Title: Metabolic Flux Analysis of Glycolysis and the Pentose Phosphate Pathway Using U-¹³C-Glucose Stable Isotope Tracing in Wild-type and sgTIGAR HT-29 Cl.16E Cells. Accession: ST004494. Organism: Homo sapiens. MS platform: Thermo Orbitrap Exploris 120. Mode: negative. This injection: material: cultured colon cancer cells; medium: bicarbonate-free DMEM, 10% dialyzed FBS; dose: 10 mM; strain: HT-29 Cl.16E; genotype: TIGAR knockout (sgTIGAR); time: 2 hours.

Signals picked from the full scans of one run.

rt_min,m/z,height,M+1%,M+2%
3.09,337.1358,1.8e5,16,-
3.10,139.9846,5.8e5,-,-
3.10,274.0609,2.8e5,13,-
3.10,203.0866,2.7e5,-,-
3.10,134.0472,2.0e5,-,-
3.10,146.0459,1.9e5,-,-
3.11,444.0840,2.8e5,26,-
3.11,280.0779,2.6e5,-,-
3.11,253.1446,2.3e5,-,-
3.11,201.0493,6.1e5,6,-
3.12,362.0809,3.7e5,-,-
3.12,88.0404,2.1e5,-,-
3.13,130.0874,1.4e6,-,-
3.14,119.9470,4.4e5,-,-
3.16,85.0043,4.5e5,-,-
3.17,134.8947,4.0e5,-,-
3.17,112.0517,3.5e5,7,-
3.17,168.9893,2.3e5,-,-
3.18,117.0753,3.5e5,-,-
3.18,194.9058,1.9e5,-,-
3.19,116.9725,3.8e5,-,-
3.19,87.0451,4.6e5,-,-
3.19,89.0518,3.8e5,-,-
3.19,91.0586,3.1e5,-,-
3.19,90.0552,2.8e5,-,-
3.20,168.9894,2.8e5,-,-
3.20,514.6730,1.9e5,53,-
3.20,119.9470,5.8e5,-,-
3.21,154.9474,1.1e6,-,-
3.21,124.9840,8.5e5,-,-
3.21,184.0323,8.5e5,-,-
3.21,232.9247,8.4e5,-,-
3.21,172.9579,8.0e5,-,-
3.21,116.9286,7.4e5,-,-
3.21,305.0231,4.9e5,-,-
3.21,116.9725,4.9e5,-,-
3.21,196.9943,4.3e5,-,-
3.21,223.0200,3.0e5,-,-
3.21,157.0134,2.9e5,-,-
3.21,92.9280,2.1e5,-,-
3.21,256.9611,2.0e5,-,-
3.21,178.9837,1.9e5,-,-
3.22,112.0517,3.7e5,-,-
3.22,118.0510,2.0e5,-,-
3.23,196.0591,1.0e6,-,-
3.23,117.0661,2.7e5,-,-
3.24,118.0695,3.6e5,-,-
3.25,117.0661,3.8e5,-,-
3.25,119.9470,3.7e5,-,-
3.25,146.9660,1.7e6,-,-
3.26,199.0336,3.3e5,8,-
3.26,256.0677,3.3e5,9,-
3.26,251.1013,3.1e5,-,-
3.26,134.8947,2.4e5,-,-
3.26,134.0473,2.2e5,-,-
3.26,209.0238,2.0e5,-,-
3.27,118.0695,4.8e5,-,-
3.27,85.0043,2.8e5,-,-
3.27,172.0147,1.9e5,-,-
3.27,272.0453,1.8e5,13,21
3.28,196.0591,1.3e6,-,-
3.28,119.0350,1.9e5,-,-
3.28,278.0622,1.9e5,14,24
3.28,181.0718,3.1e5,-,-
3.28,360.0653,2.6e5,-,-
3.28,442.0683,2.4e5,19,-
3.28,116.9725,2.8e5,-,-
3.28,198.0658,2.4e5,-,-
3.29,117.0664,3.8e5,-,-
3.29,128.0354,3.4e5,-,-
3.30,180.0666,3.7e5,-,-
3.30,121.0295,2.6e5,-,-
3.30,201.0255,1.7e6,8,-
3.30,217.0030,1.1e6,9,-
3.31,165.0193,2.3e5,-,-
3.31,119.9470,3.5e5,-,-
3.31,189.0404,3.5e5,14,-
3.32,163.0400,1.9e5,-,-
3.32,181.0719,4.7e5,-,-
3.32,203.0231,2.7e5,-,-
3.33,189.0405,6.1e5,8,-
3.33,158.9391,1.7e5,-,-
3.33,530.0609,2.2e5,20,-
3.34,146.0459,5.8e5,-,-
3.34,85.0043,4.2e5,-,-
3.34,112.0517,4.0e5,-,-
3.34,591.0924,1.8e5,-,-
3.35,93.0346,6.6e5,8,-
3.35,194.9058,3.5e5,-,-
3.35,300.0256,2.4e5,13,-
3.35,427.0862,5.7e5,-,-
3.35,240.0223,4.2e5,-,-
3.35,74.0247,2.6e5,-,-
3.35,569.1106,1.8e5,-,-
3.36,202.0485,1.9e6,13,-
3.36,238.0252,1.3e6,-,-
3.36,119.0503,1.2e6,-,-
3.36,399.0963,1.2e6,22,8
3.36,608.1604,5.8e5,36,7
3.36,586.1783,5.4e5,27,-
3.36,487.1074,3.2e5,29,-
3.36,624.1342,3.1e5,25,-
3.36,811.2166,2.9e5,34,-
3.36,136.0768,2.6e5,-,-
3.36,690.1643,2.4e5,36,-
3.36,281.0182,2.4e5,-,-
3.36,509.0894,2.1e5,-,-
3.36,644.1370,2.0e5,30,34
3.36,827.1904,1.8e5,41,-
3.36,114.0561,1.8e6,-,-
3.36,262.0697,1.8e6,14,-
3.36,421.0783,7.8e5,24,11
3.36,468.1000,4.3e5,15,-
3.36,441.0810,3.6e5,26,29
3.36,443.0601,3.1e5,-,-
3.36,789.2352,2.9e5,37,-
3.36,322.0783,2.5e5,-,-
3.36,463.0630,2.4e5,13,29
3.36,630.1422,1.8e5,-,-
3.37,146.0459,1.5e6,5,-
3.37,231.0235,9.0e5,9,-
3.37,102.0197,7.1e5,-,-
3.37,218.0225,3.3e5,-,-
3.37,349.1017,2.9e5,-,-
3.37,72.0091,2.0e5,-,-
3.37,130.0874,1.2e6,-,-
3.37,307.1122,1.0e6,17,6
3.37,202.0788,7.5e5,18,-
3.37,203.0866,4.3e5,-,-
3.37,74.0248,4.0e5,-,-
3.37,229.1346,4.9e5,22,-
3.37,362.1456,3.5e5,27,-
3.37,201.0710,1.8e5,-,-
3.38,181.0718,1.7e6,10,-
3.38,371.1366,7.4e5,13,-
3.38,366.0546,5.8e5,-,-
3.38,219.0455,2.6e5,-,-
3.38,370.1402,2.0e5,-,-
3.38,88.0404,2.0e5,-,-
3.39,284.0517,1.1e6,-,-
3.39,344.0601,1.8e5,-,-
3.39,375.1411,4.4e5,-,-
3.39,448.0578,4.0e5,19,-
3.39,203.0231,2.6e5,-,-
3.40,202.0263,2.3e5,-,-
3.40,142.0203,2.0e5,19,-
3.41,283.0286,1.8e5,15,20
3.42,201.0255,1.8e6,-,-
3.42,217.0030,1.0e6,-,-
3.42,143.9915,4.0e5,-,-
3.42,305.0231,3.4e5,11,-
3.42,387.0261,2.4e5,13,-
3.42,223.0200,2.4e5,-,-
3.42,116.9725,3.8e5,-,-
3.43,92.9280,1.0e6,-,-
3.44,119.9470,1.2e6,-,-
3.44,121.9441,4.1e5,-,-
3.44,160.8420,1.1e6,-,-
3.44,184.9273,8.1e5,-,-
3.44,185.0762,5.3e5,-,-
3.44,132.9002,5.0e5,-,-
3.44,219.8454,4.2e5,-,-
3.44,211.9466,4.0e5,-,-
3.44,255.8221,3.7e5,-,-
3.44,257.8192,3.4e5,-,-
3.44,221.8424,2.8e5,-,-
3.44,144.8664,2.7e5,-,-
3.44,183.9308,2.4e5,-,-
3.44,190.8593,1.9e5,-,-
3.44,308.9376,1.8e5,-,-
3.45,199.8050,1.6e6,-,-
3.45,153.8686,1.1e6,-,-
3.45,157.9082,9.2e5,-,-
3.45,155.8656,6.6e5,-,-
3.45,159.9055,2.1e5,-,-
3.45,193.8155,1.8e5,-,-
3.45,170.8333,8.2e5,-,-
3.45,172.8301,4.1e5,-,-
3.45,201.8020,4.0e5,-,-
3.45,500.6353,2.8e5,-,-
3.45,562.5879,2.8e5,-,-
3.45,576.5650,2.6e5,-,-
3.45,504.6295,2.4e5,-,-
3.45,460.6480,2.2e5,-,-
3.45,574.5681,2.2e5,-,-
3.45,808.3995,1.7e5,-,-
3.46,268.8009,1.5e6,-,-
3.46,217.0484,1.1e6,-,-
3.46,270.7980,1.1e6,-,-
3.46,222.0466,1.1e6,-,-
3.46,74.0239,1.0e6,-,-
3.46,266.8039,9.6e5,-,-
3.46,132.9002,9.4e5,-,-
3.46,164.8361,7.9e5,-,-
3.46,118.0412,7.8e5,-,-
3.46,210.8423,6.9e5,-,-
3.46,208.8453,6.4e5,-,-
3.46,105.0378,6.1e5,-,-
3.46,137.8919,5.8e5,-,-
3.46,123.0484,5.7e5,-,-
3.46,152.8837,5.1e5,-,-
3.46,150.8867,4.9e5,-,-
3.46,502.6325,4.1e5,-,-
3.46,89.0429,4.1e5,-,-
3.46,272.7950,4.0e5,-,-
3.46,212.8394,3.9e5,-,-
3.46,560.5909,3.9e5,-,-
3.46,219.0455,3.7e5,-,-
3.46,273.9893,3.7e5,-,-
3.46,225.0542,3.4e5,-,-
3.46,326.7595,3.4e5,-,-
3.46,444.6739,3.4e5,-,-
3.46,211.0726,3.1e5,-,-
3.46,328.7565,2.9e5,-,-
3.46,275.9865,2.8e5,-,-
3.46,810.3967,2.8e5,-,-
3.46,520.6037,2.6e5,-,-
3.46,442.6767,2.5e5,-,-
3.46,518.6066,2.3e5,-,-
3.46,284.7749,2.3e5,-,-
3.46,446.6709,2.2e5,-,-
3.46,126.9051,2.2e5,-,-
3.46,516.6094,2.1e5,-,-
3.46,223.0427,2.1e5,-,-
3.46,458.6508,1.9e5,-,-
3.46,154.8807,1.9e5,-,-
3.46,126.0197,1.9e5,-,-
3.46,462.6450,1.8e5,-,-
3.46,166.8349,1.9e6,-,-
3.46,185.0762,1.3e6,-,-
3.46,166.8366,1.2e6,-,-
3.46,164.8378,1.1e6,-,-
3.46,378.1421,1.1e6,-,-
3.46,168.8320,8.1e5,-,-
3.46,372.1290,7.9e5,16,21
3.46,96.9221,6.9e5,-,-
3.46,285.0015,5.8e5,23,-
3.46,194.9059,5.1e5,-,-
3.46,167.0657,4.9e5,-,-
3.46,144.8697,4.8e5,-,-
3.46,146.8668,4.1e5,-,-
3.46,377.1458,3.2e5,-,-
3.46,200.8061,2.7e5,-,-
3.46,218.0332,2.7e5,-,-
3.46,346.9317,2.7e5,-,-
3.46,134.0473,2.6e5,-,-
3.46,156.9120,2.3e5,-,-
3.46,348.9326,2.2e5,-,-
3.46,573.2148,2.2e5,-,-
3.46,345.9328,2.2e5,-,-
3.46,342.9337,2.2e5,-,-
3.46,178.8587,2.0e5,-,-
3.46,367.1052,1.8e5,-,-
3.46,245.0432,1.8e5,-,-
3.46,248.9802,1.8e5,-,-
3.47,288.0535,9.4e5,-,-
3.47,271.0393,8.4e5,-,-
3.47,324.0302,5.0e5,-,-
3.47,283.0298,4.2e5,-,-
3.47,299.0301,3.0e5,-,-
3.47,319.0065,2.9e5,-,-
3.47,290.0497,2.6e5,-,-
3.47,227.0221,2.4e5,-,-
3.47,80.9652,2.3e5,-,-
3.47,148.8638,1.8e5,-,-
3.47,96.9696,5.5e5,-,-
3.47,195.9761,3.0e5,-,-
3.47,193.9790,2.8e5,-,-
3.47,837.5055,2.1e5,-,-
3.47,89.0244,1.6e6,-,-
3.47,99.9258,5.3e5,-,-
3.47,140.9759,3.6e5,-,-
3.47,840.0027,2.3e5,-,-
3.47,72.9431,2.0e5,-,-
3.48,839.3369,2.2e5,-,-
3.48,944.0117,1.8e5,58,-
3.48,132.8678,7.2e5,-,-
3.48,70.9461,3.1e5,-,-
3.48,836.0085,2.7e5,76,-
3.48,132.0125,2.2e5,-,-
3.49,219.1067,2.5e5,-,-
3.49,837.3400,2.0e5,-,-
3.49,142.9729,3.3e5,-,-
3.50,88.0404,4.4e5,-,-
3.50,694.0010,2.0e5,-,-
3.50,836.6743,1.9e5,-,-
3.50,136.8920,1.1e6,-,-
3.50,160.8424,1.1e6,-,-
3.51,82.9541,1.1e6,-,-
3.51,87.9726,2.0e5,-,-
3.51,221.9580,2.5e5,-,-
3.51,116.0353,1.9e5,-,-
3.51,136.8917,1.6e6,-,-
3.51,160.8420,1.4e6,-,-
3.51,99.9258,8.8e5,-,-
3.51,838.0061,3.7e5,51,-
3.51,694.6664,1.9e5,-,-
3.52,129.0324,4.8e5,-,-
3.52,82.0298,2.0e5,-,-
3.52,162.8391,1.4e6,-,-
3.52,223.9552,2.2e5,-,-
3.53,134.8649,8.6e5,-,-
3.53,130.0418,8.2e5,-,-
3.54,132.8679,1.7e6,-,-
3.54,695.9983,2.1e5,-,-
3.54,132.0487,1.7e5,-,-
3.54,130.0420,7.1e5,-,-
3.54,136.8632,5.2e5,-,-
3.55,78.9590,6.1e5,-,-
3.55,220.0930,5.3e5,-,-
3.55,146.0459,4.8e5,-,-
3.55,117.0194,4.4e5,-,-
3.55,209.1547,2.8e5,-,-
3.55,160.8420,1.6e6,-,-
3.55,132.8679,1.6e6,-,-
3.55,88.0404,6.1e5,-,-
3.56,82.9541,1.7e6,-,-
3.56,126.0310,3.1e5,-,-
3.56,162.8391,1.5e6,-,-
3.56,102.0197,3.1e5,-,-
3.56,154.9474,2.3e5,-,-
3.56,116.0353,1.6e6,-,-
3.56,92.0345,1.6e6,-,-
3.56,167.8344,9.9e5,-,-
3.56,220.0931,8.3e5,-,-
3.56,148.0526,7.1e5,-,-
3.56,80.9652,5.3e5,-,-
3.56,168.9893,4.6e5,-,-
3.56,145.0619,2.5e5,-,-
3.57,96.9696,8.8e5,-,-
3.57,78.9590,7.9e5,-,-
3.57,142.0510,3.6e5,-,-
3.57,85.0043,3.3e5,-,-
3.57,104.0353,3.1e5,-,-
3.57,217.0830,2.0e5,-,-
3.57,155.9111,1.1e6,-,-
3.57,258.9210,2.4e5,-,-
3.58,100.0404,2.3e5,-,-
3.58,321.0036,1.9e5,-,-
3.58,198.9543,7.1e5,-,-
3.58,133.0143,3.3e5,-,-
3.59,98.0248,5.8e5,-,-
3.59,84.0455,4.2e5,-,-
3.59,100.0314,1.8e5,-,-
3.59,167.8344,1.7e6,-,-
3.59,104.0353,6.6e5,-,-
3.59,72.0455,3.2e5,-,-
3.59,314.1361,2.4e5,-,-
3.59,481.9772,2.3e5,-,-
3.59,227.0221,2.2e5,-,-
3.59,118.9926,2.2e5,-,-
3.59,312.9082,1.8e5,-,-
3.60,324.0302,8.0e5,-,-
3.60,276.9316,7.7e5,-,-
3.60,319.0065,4.9e5,-,-
3.60,166.9838,2.2e5,-,-
3.60,221.0473,2.1e5,-,-
3.60,96.9696,9.7e5,-,-
3.60,288.0536,9.2e5,-,-
3.60,96.9221,8.0e5,-,-
3.60,271.0394,6.6e5,-,-
3.60,283.0298,4.7e5,-,-
3.60,146.8668,4.4e5,-,-
3.60,211.0726,3.1e5,-,-
3.60,130.0510,2.4e5,-,-
3.60,154.9157,2.1e5,-,-
3.60,176.8594,1.9e5,-,-
3.61,114.0561,1.1e6,-,-
3.61,130.0874,9.8e5,-,-
3.61,447.1621,5.5e5,-,-
3.61,179.8602,2.6e5,-,-
3.61,182.9300,1.7e6,-,-
3.61,135.8948,1.5e6,-,-
3.61,180.8595,5.8e5,-,-
3.61,158.9391,4.9e5,-,-
3.61,519.0960,2.3e5,-,-
3.61,290.0497,2.3e5,-,-
3.61,339.0559,2.0e5,-,-
3.61,299.0302,2.0e5,-,-
3.61,270.0431,1.9e5,-,-
3.61,132.8864,1.4e6,13,17
3.61,378.1421,4.8e5,-,-
3.61,174.8609,4.3e5,-,-
3.61,482.1235,3.4e5,-,-
3.61,318.9798,2.5e5,-,-
3.62,194.9059,1.5e6,-,-
3.62,367.0272,8.8e5,11,-
3.62,199.8050,8.5e5,-,-
3.62,156.9121,6.9e5,-,-
3.62,483.1194,6.8e5,-,-
3.62,177.8600,4.8e5,-,-
3.62,219.8454,4.0e5,-,-
3.62,169.8315,3.9e5,-,-
3.62,191.0197,3.1e5,-,-
3.62,221.8424,2.9e5,-,-
3.62,182.8566,2.5e5,-,-
3.62,477.0991,2.3e5,-,-
3.62,516.6093,2.3e5,-,-
3.62,170.8294,2.2e5,-,-
3.62,366.0308,2.2e5,-,-
